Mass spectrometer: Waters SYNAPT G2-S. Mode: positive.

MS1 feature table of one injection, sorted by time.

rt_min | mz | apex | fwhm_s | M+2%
4.80 | 219.055 | 3.3e2 | 31 | -
4.93 | 173.059 | 3.4e2 | 28 | -
4.93 | 159.937 | 3.1e2 | 34 | -
4.93 | 181.062 | 1.4e2 | 28 | -
5.07 | 193.115 | 1.7e2 | 47 | -
5.12 | 197.065 | 2.0e2 | 25 | -
5.12 | 453.171 | 1.3e2 | 15 | -
5.26 | 268.909 | 2.3e2 | 30 | -
5.26 | 143.054 | 2.2e2 | 27 | -
5.26 | 297.165 | 1.9e2 | 18 | -
5.26 | 349.033 | 1.7e2 | 27 | -
5.32 | 134.060 | 3.6e2 | 27 | -
5.32 | 151.922 | 3.6e2 | 14 | -
5.32 | 223.907 | 3.5e2 | 50 | -
5.32 | 116.977 | 2.5e2 | 50 | -
5.32 | 217.103 | 1.7e2 | 30 | -
5.32 | 139.963 | 1.6e2 | 18 | -
5.38 | 182.057 | 3.6e2 | 50 | -
5.38 | 193.130 | 2.4e2 | 46 | -
5.38 | 158.004 | 2.2e2 | 31 | -
5.43 | 191.106 | 2.0e2 | 43 | -
5.43 | 208.944 | 1.5e2 | 35 | -
5.51 | 190.933 | 2.9e2 | 50 | -
5.51 | 100.510 | 2.6e2 | 39 | -
5.51 | 233.116 | 1.7e2 | 46 | -
5.51 | 126.078 | 1.7e2 | 31 | -
5.51 | 245.896 | 1.3e2 | 28 | -
5.51 | 173.980 | 1.2e2 | 31 | -
5.57 | 177.127 | 3.3e2 | 39 | -
5.57 | 145.930 | 3.0e2 | 41 | -
5.57 | 135.080 | 3.0e2 | 16 | -
5.57 | 313.078 | 2.8e2 | 30 | -
5.57 | 125.081 | 2.8e2 | 24 | -
5.57 | 181.932 | 2.4e2 | 30 | -
5.57 | 218.928 | 2.4e2 | 46 | -
5.57 | 248.958 | 1.2e2 | 23 | -
5.65 | 130.967 | 3.7e2 | 46 | -
5.65 | 138.989 | 2.5e2 | 36 | -
5.65 | 205.122 | 1.7e2 | 46 | -
5.65 | 143.997 | 1.5e2 | 38 | -
